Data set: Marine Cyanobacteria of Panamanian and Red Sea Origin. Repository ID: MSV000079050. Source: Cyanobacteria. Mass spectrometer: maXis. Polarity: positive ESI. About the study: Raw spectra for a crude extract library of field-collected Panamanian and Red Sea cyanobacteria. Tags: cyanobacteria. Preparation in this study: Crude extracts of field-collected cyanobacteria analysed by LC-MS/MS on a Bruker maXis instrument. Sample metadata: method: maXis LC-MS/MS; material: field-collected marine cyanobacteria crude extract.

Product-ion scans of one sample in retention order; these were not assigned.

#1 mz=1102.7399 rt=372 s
mz,intensity
412.2804,100
578.3901,32
186.1120,22
749.5143,17
691.4775,17
413.2826,16
1102.7438,15
579.3976,10
338.2454,9
750.5206,9
299.1976,8
525.3648,7
692.4775,7
933.6345,6
156.1012,5
225.1564,5
622.4191,4

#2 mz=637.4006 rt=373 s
mz,intensity
637.4011,100
100.1117,83
585.8752,71
621.8928,68
308.1970,55
325.7092,53
621.3914,52
586.3748,44
433.7864,42
297.1790,39
311.1963,36
424.2808,31
548.8662,30
318.6982,28
326.2079,27
586.8773,27
438.2954,25
301.2136,23
622.3895,22
521.3340,21
126.0604,21
567.3636,20
281.1862,20
329.2084,20
568.3820,20
284.6944,19
341.7253,18
184.0950,18

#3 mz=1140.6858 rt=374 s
mz,intensity
1140.6898,100
1138.7222,6

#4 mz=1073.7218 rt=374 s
mz,intensity
1056.7018,100
1057.7086,41
1058.7126,31
267.1699,26
549.3540,25
775.5289,20
662.4498,16
398.2608,14
1059.7266,14
409.2761,13
183.1157,13
550.3648,11
555.3199,10
663.4348,10
283.1918,9
905.6277,9
186.1111,9
395.2580,8
539.3665,8
282.1720,8
753.4231,8

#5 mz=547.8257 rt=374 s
mz,intensity
412.2784,100
186.1114,67
338.2404,22
158.1153,18
547.8328,17
211.1441,14
522.3639,12
156.1025,11
409.2744,11
398.2639,10
128.1053,10
170.1170,10
114.0918,9
199.1450,9
142.0904,9
168.1013,9
412.3503,9
413.2802,8
183.1479,8
227.1760,7
187.1125,7
225.1572,7
339.2466,6
281.1970,6
141.0763,6
313.2198,6
290.0621,6
508.3527,6

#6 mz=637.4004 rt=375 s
mz,intensity
637.4048,100
621.3896,45
585.8704,38
586.3699,27
621.8931,27
100.1110,26
548.8626,22
216.1230,16
549.3659,14
329.2021,14
434.2852,13
567.3752,12
325.7112,11
586.8741,11
284.1870,11
424.2805,11
433.7824,11
569.8587,11
622.3900,10
181.0933,10
308.1940,10
376.2200,10
183.1500,10
535.3427,9
211.1443,9
126.0569,9
169.1308,9
284.6960,9

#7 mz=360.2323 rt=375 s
mz,intensity
360.2357,100
191.1046,8
148.1093,7
329.2107,6
113.0616,5
91.0528,5
289.7677,4
187.1407,4
339.2207,4
140.0529,4
166.0696,4
171.1180,3
153.0614,3
105.0294,3
312.1598,3

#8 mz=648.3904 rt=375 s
mz,intensity
648.3940,100
645.4118,41
644.9135,37
593.3838,24
100.1110,21
644.4074,20
556.3670,20
343.2246,19
645.9002,18
594.3827,17
593.8876,15
440.7853,13
232.1781,12
325.7090,12
284.1914,12
284.6882,12
621.8939,12
214.1400,12
309.1956,12
311.1935,12
577.3669,11
279.1959,11
555.8761,11
198.1142,10
315.2312,10
589.8080,10
621.3843,10
628.4131,10

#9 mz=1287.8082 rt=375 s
mz,intensity
438.2928,100
535.3475,84
1287.8141,59
567.3751,47
100.1106,39
308.1956,39
536.3493,35
343.2216,34
311.2001,28
439.2960,17
309.1954,16
390.2452,13
568.3749,12
671.4025,11
569.3824,10
293.1880,10
470.3290,10
537.3447,10
672.4285,9
650.4133,9
945.6080,9
946.6063,8
537.1729,8
1185.7511,8
157.1404,7
311.2607,7
591.3062,7
101.1134,7

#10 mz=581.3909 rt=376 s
mz,intensity
579.8408,100
495.2876,93
579.3284,88
186.1117,82
578.8602,63
281.1910,47
451.8253,41
565.2521,39
234.0973,38
171.1412,38
213.1447,38
79.8815,37
262.0562,37
495.4810,37
336.1449,34
494.2839,34
496.2788,31
578.2941,31
477.8182,31
496.7766,31
495.7799,26
412.2741,25

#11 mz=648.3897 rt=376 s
mz,intensity
648.3951,100
100.1115,34
645.4167,29
644.9089,28
629.4030,18
593.3853,17
646.4072,15
325.7081,15
644.4090,14
628.8985,14
567.3718,14
198.1103,12
311.1964,12
284.1898,12
214.1523,12
257.1473,12
535.3564,10
183.1449,10
326.2080,10
593.8776,10
440.7930,9
628.3656,9
184.0998,9
645.9118,9
199.1406,9
162.1142,9
147.1197,9
419.7868,9

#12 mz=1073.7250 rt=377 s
mz,intensity
1057.7119,100
1056.7083,70
395.2659,65
409.2949,36
549.3575,30
550.3760,28
566.3959,22
296.1946,19
662.4526,17
752.9622,16
398.2634,16
1058.7201,15
114.0556,15
412.2862,15
142.0861,14
1071.7451,14
559.7903,14
183.1143,14
337.2136,13
663.4316,13
143.1010,13
283.2081,13
167.1572,12
282.1868,12
776.5423,11
267.1672,11
581.8455,11
830.5511,11
